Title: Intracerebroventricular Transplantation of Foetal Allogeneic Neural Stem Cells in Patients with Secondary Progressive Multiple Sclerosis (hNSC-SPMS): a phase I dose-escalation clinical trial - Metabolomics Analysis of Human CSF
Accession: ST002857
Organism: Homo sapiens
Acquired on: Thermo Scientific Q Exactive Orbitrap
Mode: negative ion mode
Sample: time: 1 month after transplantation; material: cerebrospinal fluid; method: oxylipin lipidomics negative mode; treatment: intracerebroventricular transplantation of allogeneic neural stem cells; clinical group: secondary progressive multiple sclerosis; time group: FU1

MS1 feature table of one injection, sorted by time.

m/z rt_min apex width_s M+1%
312.1721 5.69 1.0e5 2 -
656.9148 5.69 9.0e4 2 -
283.0857 5.69 8.6e4 2 -
326.1877 5.69 8.0e4 13 -
150.9878 5.69 7.4e4 2 -
133.0678 5.69 7.3e4 2 -
297.5821 5.69 6.4e4 2 -
156.9800 5.69 6.2e4 3 -
313.4945 5.69 5.7e4 2 -
432.0319 5.69 4.8e4 6 -
145.0494 5.69 4.4e4 3 -
449.3120 5.69 4.3e4 3 -
118.9612 5.69 4.2e4 2 -
162.8926 5.69 3.9e4 3 -
311.2015 5.69 3.8e4 2 -
197.8073 5.69 3.5e4 3 -
180.8588 5.69 3.0e4 2 -
164.8171 5.70 2.2e5 3 -
312.4965 5.70 2.0e5 3 -
222.6781 5.70 6.2e4 3 -
238.6712 5.70 5.3e4 3 -
697.1701 5.70 4.7e4 2 -
379.2687 5.70 3.9e4 6 -
539.4324 5.70 1.3e5 2 33
745.1181 5.70 1.0e5 3 -
299.2587 5.70 6.5e4 1 -
475.1316 5.73 2.4e5 2 42
521.1371 5.73 1.5e5 2 40
613.0762 5.73 1.1e5 2 63
785.0546 5.73 1.1e5 3 69
795.1478 5.74 2.1e5 2 69
789.0499 5.74 3.0e4 3 -
751.0756 5.74 2.5e4 2 -
493.3901 5.74 2.3e4 6 -
659.0272 5.74 2.0e5 3 55
669.1208 5.74 1.2e5 2 -
313.2386 5.75 3.3e4 2 -
598.1025 5.75 3.1e4 1 -
599.0792 5.76 3.9e4 3 -
669.4588 5.76 2.3e4 3 -
701.1661 5.76 2.7e5 3 59
589.0702 5.76 1.0e5 2 52
641.1071 5.77 3.3e5 5 55
696.1471 5.77 3.1e5 2 54
537.0962 5.77 2.7e5 3 -
423.0093 5.77 1.5e5 2 30
347.0113 5.77 1.4e5 2 -
695.1658 5.77 1.3e5 2 -
465.0564 5.77 1.3e5 2 28
699.1490 5.77 1.2e5 3 57
304.9643 5.77 1.2e5 2 -
539.0930 5.77 1.1e5 3 57
710.1655 5.77 9.9e4 2 66
771.1158 5.77 9.6e4 3 64
681.1512 5.77 6.6e4 3 60
389.0583 5.77 4.5e4 2 -
414.9968 5.77 4.3e4 3 -
739.1925 5.77 4.0e4 2 -
274.9718 5.77 3.6e4 2 -
393.0170 5.77 3.6e4 2 -
687.1137 5.77 3.6e4 2 -
453.0375 5.77 2.5e4 2 -
350.9696 5.77 2.5e4 2 -
463.0956 5.77 9.0e4 2 39
572.1119 5.77 5.2e4 2 -
715.1823 5.77 3.8e4 3 68
343.0527 5.77 3.5e4 3 -
642.0159 5.77 3.4e4 6 -
680.1545 5.77 3.4e4 2 -
317.0186 5.77 2.9e4 2 -
210.0658 5.78 8.2e4 4 -
571.1114 5.78 8.2e4 2 -
573.1100 5.78 6.1e4 3 -
746.1677 5.78 5.8e4 2 -
747.1693 5.78 5.4e4 2 64
415.0924 5.78 5.1e4 2 -
211.0457 5.78 4.7e4 5 -
625.1670 5.78 3.1e4 2 -
224.0314 5.79 2.4e5 2 -
165.2614 5.79 2.0e5 2 -
593.4792 5.79 1.4e5 4 39
164.8172 5.79 9.9e4 2 -
522.3278 5.79 8.6e4 2 49
167.0192 5.79 7.2e4 2 -
317.0718 5.79 6.8e4 3 -
477.3435 5.79 6.7e4 3 -
773.2056 5.79 6.4e4 2 68
169.0337 5.79 4.3e4 3 -
301.0057 5.79 3.4e4 4 -
783.0981 5.79 3.1e4 2 -
643.1053 5.79 1.2e5 5 49
164.8205 5.79 1.1e5 2 -
641.0148 5.79 4.4e4 8 -
600.0610 5.79 2.5e4 2 -
734.0954 5.80 1.9e5 2 55
490.9970 5.80 1.6e5 4 -
756.1152 5.80 8.0e4 2 60
677.0943 5.80 5.1e4 4 -
425.3637 5.80 4.5e4 2 -
640.1285 5.80 4.2e4 4 -
447.3478 5.80 4.2e4 3 -
449.3635 5.80 3.5e4 2 -
755.1328 5.80 3.2e4 2 -
357.0140 5.80 1.1e5 3 -
587.5083 5.80 7.7e4 2 34
323.2205 5.80 4.6e4 2 -
573.4521 5.80 3.8e4 4 -
741.1172 5.80 3.1e4 2 -
170.0813 5.80 2.6e4 6 -
639.5572 5.81 7.7e4 1 -
393.2779 5.81 7.3e4 2 -
641.5732 5.81 5.8e4 2 -
283.2643 5.81 3.0e5 2 23
447.0642 5.81 1.2e5 4 -
723.1251 5.81 6.5e4 2 -
685.1515 5.82 1.5e5 2 62
667.1418 5.82 1.4e5 3 61
495.4055 5.82 6.2e4 2 -
722.1277 5.82 5.1e4 1 -
269.2483 5.82 3.4e4 2 -
575.4680 5.82 3.0e4 6 -
793.1695 5.82 1.7e5 2 71
283.0860 5.82 6.4e4 5 -
731.1211 5.82 4.4e4 1 74
579.0700 5.83 1.9e5 3 46
625.1487 5.83 1.9e5 2 59
797.1266 5.83 1.7e5 2 62
761.1511 5.83 1.3e5 2 67
715.1259 5.83 1.3e5 2 -
716.1270 5.83 1.0e5 2 -
565.0159 5.83 4.5e4 4 -
492.9959 5.83 4.0e4 4 -
463.0592 5.83 3.9e4 2 -
149.1983 5.83 2.7e4 1 -
655.0669 5.84 8.9e4 3 60
223.3753 5.84 7.8e4 2 -
239.4452 5.84 7.2e4 2 -
222.6786 5.84 6.5e4 2 -
581.1050 5.84 5.6e4 2 -
238.6715 5.84 5.4e4 2 -
657.1589 5.85 1.9e5 13 40
238.6762 5.85 3.0e4 5 -
519.1035 5.85 3.0e5 2 47
713.0554 5.85 3.6e4 4 -
171.0303 5.86 3.1e4 5 -
341.2698 5.86 2.4e4 1 -
141.0295 5.88 2.2e4 7 -
779.1162 5.88 1.5e5 3 69
283.2643 5.88 1.2e5 2 -
752.1947 5.89 1.0e5 2 53
773.2069 5.89 6.5e4 3 70
557.4575 5.89 4.3e4 3 -
126.0184 5.89 2.4e4 2 -
719.1496 5.89 1.9e5 4 61
766.2089 5.89 4.3e4 2 -
767.2084 5.89 4.3e4 2 -
120.0271 5.89 2.3e4 7 -
653.0869 5.90 3.0e5 5 55
567.0885 5.90 2.8e5 3 45
769.1870 5.90 4.2e4 2 -
579.1618 5.90 3.6e4 2 -
187.0505 5.90 2.4e4 2 -
563.1295 5.91 6.8e4 2 50
713.1468 5.91 4.1e4 2 -
667.1419 5.91 1.0e5 3 62
594.6323 5.91 4.4e4 2 -
397.3322 5.91 2.4e4 3 -
185.0712 5.91 2.2e4 8 -
727.1100 5.92 3.9e4 4 74
391.0735 5.92 2.8e4 10 -
449.3125 5.92 4.3e4 5 -
165.2614 5.93 2.6e4 3 -
173.0348 5.93 2.5e4 15 -
223.3761 5.93 2.3e4 3 -
156.0194 5.93 2.2e4 5 -
205.0612 5.94 2.6e4 10 -
249.1244 5.94 2.2e4 8 -
411.3480 5.95 2.5e4 2 -
425.3636 5.96 4.1e4 2 -
491.3594 5.97 6.2e4 5 -
767.5319 5.97 2.6e4 2 -
115.9194 5.97 3.4e4 33 -
781.5478 5.98 3.6e4 2 -
795.5636 5.99 4.4e4 3 -
257.1044 5.99 2.3e4 14 -
618.4774 6.00 6.3e4 4 -
769.5476 6.00 2.9e4 2 -
294.1461 6.00 2.2e4 6 -
210.1243 6.03 2.3e4 36 -
497.0928 6.04 3.7e4 23 -
212.0573 6.04 2.3e4 17 -
391.0732 6.04 2.3e4 5 -
186.0414 6.04 2.3e4 19 -
263.1514 6.04 2.2e4 6 -
200.0460 6.04 2.2e4 12 -
214.0617 6.04 2.2e4 6 -
163.0696 6.07 2.4e4 2 -
170.1178 6.07 2.3e4 56 -
150.0742 6.11 2.2e4 20 -
157.0861 6.14 2.2e4 36 -
